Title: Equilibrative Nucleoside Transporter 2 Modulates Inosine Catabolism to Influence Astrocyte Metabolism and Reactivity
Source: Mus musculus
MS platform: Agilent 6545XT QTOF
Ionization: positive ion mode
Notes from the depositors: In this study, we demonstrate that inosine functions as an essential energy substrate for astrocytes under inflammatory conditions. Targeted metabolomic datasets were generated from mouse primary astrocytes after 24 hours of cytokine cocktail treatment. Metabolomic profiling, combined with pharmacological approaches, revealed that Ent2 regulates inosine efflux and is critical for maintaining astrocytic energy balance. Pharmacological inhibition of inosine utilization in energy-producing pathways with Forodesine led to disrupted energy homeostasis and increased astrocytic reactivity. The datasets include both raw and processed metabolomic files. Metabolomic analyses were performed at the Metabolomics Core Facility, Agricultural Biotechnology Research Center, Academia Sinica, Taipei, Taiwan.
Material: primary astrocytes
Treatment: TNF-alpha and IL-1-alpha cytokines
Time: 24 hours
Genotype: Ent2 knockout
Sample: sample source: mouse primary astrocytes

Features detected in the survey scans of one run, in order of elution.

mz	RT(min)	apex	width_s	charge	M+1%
109.065	2.49	3.2e2	3	-	-
159.002	2.50	1.3e3	4	-	-
181.005	2.50	9.9e2	5	-	-
153.010	2.50	9.7e2	4	-	-
134.060	2.50	9.5e2	3	-	-
275.979	2.50	5.2e2	7	-	-
94.041	2.50	4.5e2	10	-	-
143.154	2.50	3.9e2	27	-	-
169.133	2.50	3.5e2	6	-	-
297.961	2.50	3.5e2	7	-	-
152.979	2.50	3.4e2	8	-	-
107.050	2.50	3.3e2	2	-	-
497.021	2.50	5.4e2	3	-	-
78.005	2.50	4.3e2	10	-	-
174.088	2.50	3.1e2	2	-	-
261.174	2.51	2.5e2	3	-	-
101.017	2.52	1.4e3	3	-	-
159.168	2.53	1.1e3	19	-	-
99.099	2.53	4.2e2	23	-	-
237.196	2.53	3.6e2	9	-	-
198.087	2.54	1.1e3	3	-	-
76.987	2.54	9.9e2	12	-	-
198.197	2.54	8.1e2	19	-	-
114.092	2.54	3.8e2	6	-	-
300.101	2.55	1.3e3	3	-	-
259.166	2.55	6.9e2	3	-	-
134.118	2.55	4.6e2	8	-	-
221.059	2.55	1.4e3	4	-	-
358.049	2.55	1.3e3	4	-	-
374.023	2.55	1.1e3	3	-	-
305.025	2.55	1.0e3	4	-	-
117.110	2.55	3.6e2	4	-	-
389.997	2.55	3.5e2	2	-	-
394.121	2.56	1.2e3	3	-	-
159.065	2.56	7.3e2	11	-	-
451.167	2.56	4.9e2	2	-	-
86.006	2.56	3.6e2	4	-	-
217.027	2.57	1.1e3	4	-	-
121.040	2.57	9.1e2	4	-	-
297.160	2.58	8.4e2	2	-	-
87.045	2.58	3.4e2	7	-	-
95.060	2.59	1.6e3	3	-	-
277.062	2.59	1.2e3	2	-	-
283.069	2.59	1.2e3	2	-	-
170.989	2.59	3.2e2	4	-	-
219.043	2.60	1.6e3	4	-	-
130.050	2.60	1.2e3	5	-	-
96.068	2.60	5.7e2	7	-	-
160.097	2.60	4.2e2	3	-	-
155.081	2.60	4.1e2	2	-	-
244.077	2.60	4.2e2	10	-	-
231.026	2.60	3.9e2	4	-	-
88.076	2.60	3.2e2	5	-	-
183.003	2.60	2.7e2	3	-	-
102.056	2.61	1.2e3	11	-	-
143.118	2.61	7.8e2	12	-	-
128.070	2.61	5.6e2	17	-	-
233.014	2.61	5.3e2	5	-	-
106.066	2.61	4.0e2	19	-	-
107.050	2.61	3.3e2	4	-	-
94.065	2.61	3.1e2	5	-	-
155.070	2.62	4.6e2	14	-	-
112.095	2.62	4.6e2	21	-	-
154.086	2.62	3.8e2	12	-	-
133.032	2.63	8.3e2	7	-	-
225.132	2.63	6.0e2	43	-	-
104.053	2.63	5.8e2	11	-	-
78.985	2.63	3.6e2	12	-	-
178.086	2.64	1.4e3	9	-	-
197.176	2.64	1.1e3	3	-	-
124.086	2.64	5.8e2	43	-	-
150.058	2.64	5.5e2	12	-	-
142.122	2.64	4.8e2	12	-	-
139.075	2.64	4.6e2	3	-	-
211.134	2.64	3.0e2	11	-	-
130.086	2.65	7.1e2	11	-	-
124.076	2.65	6.0e2	4	-	-
181.125	2.65	3.8e2	3	-	-
218.113	2.65	2.9e2	5	-	-
130.160	2.65	1.6e3	43	-	-
140.069	2.65	6.6e2	9	-	-
169.087	2.65	5.1e2	16	-	-
169.133	2.65	4.1e2	8	-	-
88.040	2.65	3.9e2	10	-	-
146.118	2.65	3.5e2	9	-	-
304.899	2.65	3.1e2	3	-	-
176.091	2.65	2.9e2	4	-	-
116.016	2.66	1.2e3	3	-	-
167.107	2.66	9.2e2	16	-	-
55.054	2.66	5.6e2	14	-	-
391.284	2.66	4.5e2	12	-	-
251.982	2.66	4.1e2	12	-	-
243.043	2.66	3.6e2	3	-	-
201.101	2.67	1.2e3	14	-	-
99.055	2.67	5.3e2	3	-	-
427.377	2.67	5.1e2	13	-	-
127.075	2.67	5.0e2	13	-	-
149.096	2.67	3.0e2	3	-	-
83.050	2.67	2.9e2	5	-	-
115.076	2.68	5.6e2	19	-	-
421.328	2.68	5.0e2	11	-	-
123.055	2.69	1.1e3	8	-	-
223.977	2.69	8.9e2	14	-	-
425.362	2.69	5.0e2	13	-	-
393.285	2.69	3.8e2	12	-	-
141.091	2.69	3.8e2	2	-	-
117.110	2.69	3.4e2	10	-	-
231.025	2.69	3.2e2	4	-	-
81.045	2.70	7.2e2	6	-	-
104.071	2.70	1.7e3	12	-	-
88.087	2.70	7.4e2	2	-	-
242.132	2.70	6.9e2	5	-	-
183.102	2.70	4.0e2	11	-	-
116.071	2.70	3.7e2	12	-	-
155.108	2.70	3.2e2	3	-	-
96.081	2.71	6.4e2	42	-	-
195.138	2.71	3.8e2	14	-	-
435.987	2.72	4.5e2	8	-	-
105.954	2.72	4.1e2	11	-	-
103.123	2.72	3.3e2	8	-	-
670.041	2.73	5.4e2	7	-	-
109.065	2.73	5.2e2	6	-	-
110.060	2.73	3.5e2	11	-	-
121.064	2.73	2.9e2	7	-	-
773.075	2.74	1.6e3	5	-	-
398.032	2.74	1.4e3	8	-	-
795.056	2.74	7.4e2	7	-	-
108.081	2.74	5.2e2	41	-	-
98.060	2.74	4.5e2	14	-	-
775.072	2.74	4.0e2	3	-	-
85.065	2.74	4.0e2	14	-	-
539.019	2.74	3.9e2	5	-	-
123.117	2.74	3.8e2	13	-	-
160.107	2.74	3.7e2	6	-	-
166.086	2.74	2.6e2	6	-	-
122.081	2.75	1.6e3	13	-	-
91.054	2.75	9.3e2	9	-	-
82.065	2.75	8.3e2	8	-	-
273.018	2.75	8.1e2	8	-	-
501.064	2.75	8.0e2	5	-	-
295.000	2.75	7.9e2	8	-	-
95.049	2.75	5.9e2	7	-	-
139.075	2.75	5.7e2	6	-	-
147.044	2.75	5.2e2	6	-	-
276.101	2.75	5.0e2	7	-	-
196.178	2.75	4.5e2	4	-	-
648.061	2.75	4.0e2	5	-	-
337.142	2.75	4.0e2	12	-	-
107.086	2.75	4.0e2	14	-	-
214.190	2.75	4.0e2	4	-	-
303.185	2.75	3.9e2	2	-	-
626.079	2.75	3.6e2	5	-	-
148.097	2.75	3.3e2	7	-	-
234.127	2.75	1.1e3	2	-	-
194.117	2.75	8.6e2	44	-	-
222.113	2.75	7.4e2	12	-	-
189.086	2.75	6.3e2	4	-	-
342.238	2.75	5.3e2	7	-	-
147.077	2.75	5.1e2	4	-	-
525.043	2.75	4.4e2	4	-	-
157.169	2.75	4.4e2	9	-	-
376.050	2.75	3.7e2	3	-	-
123.044	2.76	1.2e3	7	-	-
110.071	2.76	1.1e3	14	-	-
119.049	2.76	7.4e2	7	-	-
127.025	2.76	7.2e2	8	-	-
108.044	2.76	2.9e2	9	-	-
163.977	2.77	8.4e2	8	-	-
94.024	2.77	7.6e2	2	-	-
222.196	2.77	5.4e2	3	-	-
330.195	2.77	4.5e2	2	-	-
420.014	2.78	1.1e3	9	-	-
266.234	2.78	1.1e3	4	-	-
174.160	2.78	7.2e2	4	-	-
153.138	2.78	6.3e2	10	-	-
545.028	2.78	5.7e2	7	-	-
359.123	2.78	4.8e2	8	-	-
692.023	2.78	2.6e2	5	-	-
74.072	2.79	9.7e2	2	-	-
166.060	2.79	4.0e2	7	-	-
156.077	2.79	3.4e2	3	-	-
414.000	2.79	2.9e2	3	-	-
172.145	2.80	1.5e3	2	-	-
110.096	2.80	9.5e2	11	-	-
103.955	2.80	8.0e2	14	-	-
166.134	2.80	6.5e2	4	-	-
128.107	2.80	5.1e2	2	-	-
127.086	2.80	4.3e2	3	-	-
142.142	2.80	3.7e2	2	-	-
81.913	2.80	3.4e2	5	-	-
128.126	2.80	2.8e2	3	-	-
463.978	2.80	5.5e2	8	-	-
261.174	2.80	4.3e2	5	-	-
335.106	2.80	3.7e2	2	-	-
196.142	2.80	3.4e2	6	-	-
567.010	2.80	3.2e2	4	-	-
186.122	2.80	3.0e2	2	-	-
201.159	2.81	9.6e2	2	-	-
198.196	2.81	5.2e2	7	-	-
180.102	2.81	4.2e2	14	-	-
